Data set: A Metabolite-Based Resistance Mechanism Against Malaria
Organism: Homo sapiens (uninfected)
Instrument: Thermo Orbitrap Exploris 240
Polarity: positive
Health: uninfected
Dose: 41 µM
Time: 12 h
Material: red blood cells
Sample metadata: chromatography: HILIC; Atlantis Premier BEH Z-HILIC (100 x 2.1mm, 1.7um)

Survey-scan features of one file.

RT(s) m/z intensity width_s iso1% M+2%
446 103.039 5.9e4 6 - -
447 182.081 4.0e5 3 - -
447 113.107 3.7e5 14 - -
447 146.165 2.6e5 9 14 -
447 182.165 1.1e5 27 - -
447 157.133 8.1e4 22 - -
447 241.147 8.0e4 13 - -
447 70.065 7.1e4 9 - -
448 230.151 1.6e5 5 - -
448 246.108 9.7e4 7 - -
448 144.138 6.6e4 48 - -
448 258.899 5.7e4 4 - -
449 203.223 5.6e5 8 16 -
449 102.091 4.2e5 4 - -
449 85.028 1.7e5 4 - -
449 166.086 6.2e4 6 - -
450 233.078 4.3e5 10 8 -
450 190.143 4.1e5 5 7 -
450 140.995 4.0e5 4 - -
450 357.239 8.8e4 9 - -
450 778.640 5.2e4 4 - -
451 202.143 3.4e5 9 11 -
451 165.054 1.8e5 7 - -
451 76.039 1.5e5 111 - -
451 156.042 1.3e5 9 - -
451 203.139 1.2e5 7 - -
451 368.219 1.2e5 14 - -
451 189.052 1.1e5 11 - -
451 415.281 1.1e5 10 - -
451 284.029 7.5e4 4 - -
451 271.853 7.1e4 35 - -
451 278.108 6.6e4 9 - -
451 315.156 6.6e4 12 - -
451 371.255 6.6e4 9 - -
451 136.075 6.4e4 8 - -
451 405.224 6.3e4 14 - -
451 210.089 5.4e4 10 - -
452 321.130 1.6e5 13 17 7
452 365.156 8.2e4 32 - -
452 171.074 7.5e4 6 - -
452 195.123 7.2e4 8 - -
452 409.183 5.4e4 28 - -
452 593.837 5.1e4 14 - -
452 453.209 5.1e4 25 - -
452 257.992 4.8e5 13 11 -
453 264.013 1.6e5 12 - -
453 302.987 8.8e4 6 - -
453 445.292 6.9e4 26 26 -
454 60.304 8.9e4 4 - -
455 146.117 7.9e4 5 - -
455 222.940 5.1e4 4 - -
456 503.333 6.8e4 22 - -
457 300.084 4.3e5 5 - -
457 206.878 1.2e5 11 - -
457 259.991 7.4e4 13 - -
458 207.889 4.1e5 6 - -
458 338.040 2.3e5 4 - -
458 190.912 1.5e5 24 - -
458 425.915 1.4e5 11 - -
458 355.814 9.9e4 25 - -
458 341.954 9.4e4 12 - -
458 509.876 8.3e4 12 - -
458 422.001 7.6e4 4 - -
459 176.128 2.1e5 3 - -
459 360.832 6.2e4 22 - -
460 752.633 7.5e4 9 - -
460 270.855 7.4e4 37 - -
460 618.660 5.2e4 14 - -
461 182.057 3.0e5 5 - -
461 358.834 2.5e5 20 - -
461 837.593 2.3e5 9 - -
461 144.102 2.2e5 5 - -
461 294.849 2.0e5 8 - -
461 290.833 1.9e5 9 - -
461 206.890 1.6e5 10 - -
461 282.815 1.1e5 14 - -
461 290.827 8.1e4 7 - -
461 444.793 8.0e4 19 - -
461 880.075 7.1e4 9 - -
461 206.895 6.6e4 8 - -
461 292.831 5.9e4 9 - -
462 274.873 4.5e5 27 - -
462 214.084 2.9e5 5 - -
462 112.895 2.5e5 14 - -
462 206.880 2.2e5 10 - -
462 442.795 2.1e5 23 - -
462 526.756 1.6e5 20 - -
462 836.594 1.1e5 12 - -
462 448.740 1.0e5 10 - -
462 69.855 7.1e4 4 - -
462 210.888 6.6e4 6 - -
463 714.649 5.4e5 7 11 13
463 210.882 4.9e5 10 - -
463 378.804 4.9e5 9 - -
463 60.304 4.5e5 8 - -
463 280.818 2.6e5 13 - -
463 126.920 2.3e5 11 - -
463 882.571 1.9e5 8 - -
463 60.526 1.8e5 7 - -
463 881.574 1.7e5 7 - -
463 69.633 1.6e5 7 - -
463 292.834 1.2e5 10 - -
463 166.950 1.0e5 10 - -
463 354.816 8.9e4 22 - -
463 532.701 8.5e4 17 - -
463 528.754 8.2e4 20 - -
463 450.738 7.1e4 11 - -
463 78.962 6.9e4 6 - -
463 534.699 6.4e4 18 - -
463 612.715 6.1e4 11 - -
463 364.779 6.1e4 9 - -
464 798.610 3.2e5 9 15 26
464 838.592 1.5e5 9 71 -
464 276.871 1.3e5 25 - -
464 72.712 1.1e5 10 - -
464 292.836 9.6e4 9 - -
464 753.632 8.4e4 6 66 -
464 114.892 8.0e4 14 - -
464 616.662 6.1e4 14 - -
464 60.303 5.6e4 7 - -
464 838.094 5.4e4 8 - -
465 290.864 1.0e5 6 - -
465 374.824 6.1e4 10 - -
467 459.307 7.5e4 29 23 -
467 347.182 7.4e4 16 - -
468 401.266 5.2e4 14 - -
469 277.104 4.8e5 20 12 7
469 132.102 4.5e5 65 - -
469 156.042 1.5e5 31 - -
469 694.679 9.0e4 18 - -
470 610.717 1.0e5 21 - -
470 289.141 9.0e4 15 - -
470 357.239 7.4e4 19 - -
470 203.139 5.4e4 6 - -
471 210.089 8.8e4 19 - -
472 194.117 5.2e5 7 - -
472 233.078 4.4e5 19 9 7
472 79.021 1.5e5 153 - -
472 190.143 1.2e5 9 - -
472 616.175 7.6e4 32 42 -
472 231.099 7.1e4 18 - -
472 510.782 5.5e4 14 - -
473 103.039 1.1e5 8 - -
474 116.070 2.1e5 14 - -
474 189.052 2.0e5 20 8 -
474 202.143 1.1e5 15 - -
474 315.156 8.6e4 20 - -
474 104.107 6.0e4 33 - -
475 162.115 1.4e5 7 12 18
475 426.821 6.1e4 15 - -
475 162.118 5.8e4 6 - -
476 182.057 1.9e5 11 - -
477 266.151 9.0e4 21 - -
477 198.064 7.4e4 28 - -
477 264.844 7.5e4 20 - -
477 160.180 5.5e4 29 - -
478 242.158 1.2e5 31 - -
479 166.086 6.0e4 11 - -
480 113.107 4.0e5 18 - -
481 258.899 7.8e4 21 - -
482 97.076 8.8e4 32 - -
483 118.086 5.4e5 18 - -
483 185.983 4.7e5 18 - -
483 130.159 4.2e5 18 - -
483 394.352 5.5e4 30 - -
484 146.117 8.0e4 32 - -
484 190.979 5.5e4 30 - -
485 270.085 8.6e4 6 - -
486 103.123 6.8e4 30 - -
487 113.107 3.7e5 9 - -
488 324.077 2.0e5 8 13 -
488 260.106 1.4e5 11 17 -
488 231.170 8.9e4 14 - -
488 277.089 7.2e4 5 - -
488 144.138 6.4e4 32 - -
488 369.222 5.6e4 29 - -
489 219.026 7.9e4 11 - -
489 214.105 7.0e4 15 - -
489 144.956 6.8e4 31 - -
489 279.110 6.1e4 27 - -
489 184.094 5.8e4 12 - -
490 167.012 5.4e4 32 - -
490 203.052 5.3e4 11 - -
490 275.008 5.1e4 14 - -
491 368.219 2.6e5 30 - -
491 182.057 1.3e5 7 - -
491 306.145 7.5e4 11 - -
492 88.075 2.4e5 27 - -
493 64.016 2.2e5 24 - -
493 186.981 1.6e5 29 - -
493 251.185 5.9e4 30 - -
494 185.983 4.9e5 13 7 -
494 184.985 3.8e5 30 - -
494 214.084 3.4e5 6 9 8
494 198.110 2.3e5 8 13 -
494 117.138 8.5e4 30 - -
494 198.052 8.3e4 11 - -
494 173.078 6.7e4 16 - -
494 89.107 6.1e4 22 - -
495 194.117 4.4e5 6 - -
495 130.159 4.4e5 12 9 -
495 72.081 2.7e5 34 - -
495 307.143 2.2e5 23 - -
495 256.175 1.0e5 33 12 -
495 157.133 7.0e4 33 - -
496 217.104 1.0e5 16 - -
496 261.130 7.2e4 15 - -
496 240.180 5.7e4 22 - -
496 225.126 5.6e4 29 - -
497 115.123 3.7e5 31 - -
497 88.075 2.8e5 15 - -
497 239.148 2.4e5 33 - -
497 195.122 2.4e5 34 - -
497 112.895 2.1e5 4 - -
497 184.180 1.9e5 32 - -
497 182.165 1.7e5 32 - -
497 375.321 1.5e5 4 - -
497 90.091 1.4e5 39 - -
497 114.091 1.4e5 32 - -
497 74.098 1.1e5 13 - -
497 176.133 1.1e5 8 17 63
497 143.154 8.7e4 32 - -
497 156.149 7.9e4 31 - -
497 228.195 7.6e4 32 18 -
497 176.124 7.6e4 6 - -
497 129.102 6.5e4 9 - -
497 438.378 6.2e4 33 - -
497 287.080 6.1e4 33 - -
497 176.123 6.0e4 8 - -
497 114.892 5.6e4 4 - -
497 159.149 5.1e4 32 - -
498 113.107 4.3e5 6 - -
498 262.128 3.0e5 5 - -
498 160.096 2.6e5 6 9 -
498 168.069 1.3e5 6 - -
498 122.081 1.2e5 4 - -
498 300.201 1.1e5 31 - -
498 96.922 1.1e5 5 - -
498 188.128 1.0e5 32 - -
498 204.123 9.6e4 6 - -
498 172.133 9.5e4 38 12 -
498 170.117 8.0e4 24 - -
498 273.138 6.9e4 11 - -
498 344.227 6.7e4 33 - -
498 189.123 6.0e4 4 - -
498 654.130 5.8e4 3 - -
498 246.108 5.8e4 3 - -
498 166.086 5.4e4 22 - -
500 180.086 7.0e4 7 - -
500 386.146 5.8e4 6 - -
501 709.071 5.2e5 7 7 -
501 287.044 1.7e5 7 - -
501 177.043 1.5e5 7 - -
501 340.047 1.4e5 7 - -
501 707.074 1.3e5 7 - -
501 336.053 9.1e4 7 - -
501 552.059 7.5e4 6 - -
501 721.053 6.7e4 6 - -
501 342.044 6.3e4 7 - -
502 717.059 5.2e5 7 5 39
502 285.046 2.5e5 7 - -
502 338.050 1.6e5 7 - -
502 283.049 1.5e5 7 - -
502 179.040 1.3e5 7 - -
502 554.056 5.7e4 5 - -
502 551.061 5.6e4 5 - -
502 289.041 5.4e4 6 - -
503 553.058 7.1e4 6 - -
503 206.102 7.0e4 6 - -
503 64.016 4.6e5 3 - -
503 80.947 1.9e5 4 - -
504 82.945 3.0e5 3 - -
504 718.021 1.8e5 3 - -
504 716.024 1.3e5 3 - -
504 720.018 1.3e5 3 - -
504 722.015 7.1e4 3 - -
504 714.027 6.9e4 3 - -
504 290.002 6.9e4 3 - -
504 343.005 5.0e4 3 - -
505 90.976 5.3e5 4 - -
505 173.078 1.0e5 4 - -
506 316.776 5.2e5 4 - -
506 312.782 4.6e5 4 - -
506 113.107 3.6e5 8 - -
506 430.696 3.5e5 3 - -
506 256.820 3.1e5 4 - -
506 254.823 2.3e5 4 - -
506 200.859 2.0e5 5 - -
506 372.737 2.0e5 4 - -
506 374.734 1.6e5 4 - -
506 258.817 1.5e5 5 - -
506 318.773 1.4e5 4 - -
506 96.922 1.2e5 6 - -
506 74.098 5.9e4 3 - -
507 322.810 4.3e5 4 - -
507 392.795 3.9e5 4 - -
507 138.906 3.9e5 5 - -
507 432.693 3.3e5 3 - -
507 326.805 2.8e5 4 - -
507 140.903 2.4e5 5 - -
507 490.651 2.0e5 3 - -
507 434.690 1.9e5 3 - -
507 428.699 1.6e5 3 - -
507 266.849 1.5e5 4 - -
507 452.750 1.3e5 3 - -
507 184.180 1.1e5 5 - -
507 355.281 7.3e4 15 - -
508 332.839 5.7e5 4 - -
508 148.935 5.7e5 6 - -
508 470.811 5.5e5 4 - -
508 468.814 5.3e5 4 - -
508 334.836 5.2e5 4 - -
508 276.878 4.7e5 5 - -
508 536.801 4.2e5 4 - -
508 538.798 4.0e5 4 - -
508 315.096 3.3e5 3 - -
508 460.782 3.1e5 4 - -
508 528.769 3.0e5 4 - -
508 458.785 2.7e5 4 - -
508 596.756 2.4e5 3 - -
508 404.821 2.1e5 5 - -
508 518.741 1.9e5 4 - -
508 305.156 1.8e5 14 - -
508 346.862 1.8e5 4 - -
508 462.779 1.7e5 4 - -
508 210.888 1.7e5 5 - -
508 336.833 1.7e5 5 - -
508 264.852 1.6e5 4 - -
508 540.795 1.4e5 5 - -
508 250.177 1.4e5 15 - -
508 352.245 1.3e5 11 - -
508 232.896 1.2e5 6 - -
508 121.974 1.1e5 6 - -
508 341.265 7.4e4 14 - -
508 399.307 5.8e4 12 - -
508 129.138 5.4e4 13 - -
509 682.804 4.4e5 5 12 56
509 606.785 3.1e5 4 - -
509 604.788 2.9e5 4 - -
509 226.943 2.7e5 6 - -
509 150.932 2.2e5 6 - -
509 672.776 1.9e5 4 - -
509 674.772 1.8e5 4 - -
509 414.849 1.8e5 5 - -
509 742.760 1.6e5 4 - -
509 204.226 1.2e5 14 - -
509 482.836 1.2e5 5 - -
509 331.208 9.9e4 17 - -
509 278.875 9.0e4 5 - -
509 443.333 8.7e4 11 - -
509 550.824 7.8e4 4 - -
509 429.318 5.9e4 13 - -
509 162.907 5.6e4 6 - -
510 750.791 2.6e5 6 18 69
510 132.003 1.9e5 7 - -
510 818.779 1.8e5 5 - -
510 886.766 1.2e5 6 - -
510 820.776 1.1e5 5 - -
510 267.978 7.2e4 4 - -
510 65.013 7.2e4 8 - -
510 270.977 6.9e4 6 - -
510 878.735 6.4e4 6 - -
511 760.820 4.8e5 6 16 30
511 828.807 3.4e5 6 18 33
511 91.980 3.0e5 6 - -
511 105.042 2.7e5 8 - -
511 144.065 1.2e5 203 - -
511 867.815 9.8e4 6 47 -
511 135.003 9.6e4 6 - -
511 765.835 8.2e4 4 - -
511 82.026 7.5e4 7 - -
511 862.800 6.1e4 5 75 -
512 838.836 3.8e5 6 13 -
512 896.795 1.4e5 6 20 -
512 833.822 9.1e4 5 - -
512 62.988 9.0e4 6 - -
512 731.841 8.5e4 3 - -
512 804.842 6.6e4 5 - -
512 81.031 6.3e4 9 - -
512 697.848 5.6e4 4 - -
512 473.344 5.1e4 10 - -
513 226.957 2.3e5 8 - -
513 872.830 9.4e4 4 - -
513 306.894 8.1e4 19 - -
513 307.892 7.9e4 19 - -
513 389.250 7.0e4 14 - -
513 349.183 6.6e4 12 - -
513 417.878 6.0e4 15 - -
514 242.925 2.9e5 19 - -
514 90.978 1.0e5 6 - -
514 385.292 6.5e4 12 - -
514 89.107 5.5e4 25 - -
515 261.130 5.1e5 16 12 -
515 217.104 4.6e5 18 12 -
515 349.891 5.3e4 19 - -
515 215.125 1.0e5 16 - -
515 139.048 8.8e4 8 - -
516 250.041 3.1e5 6 8 31
516 176.128 1.9e5 24 - -
516 273.167 1.2e5 18 - -
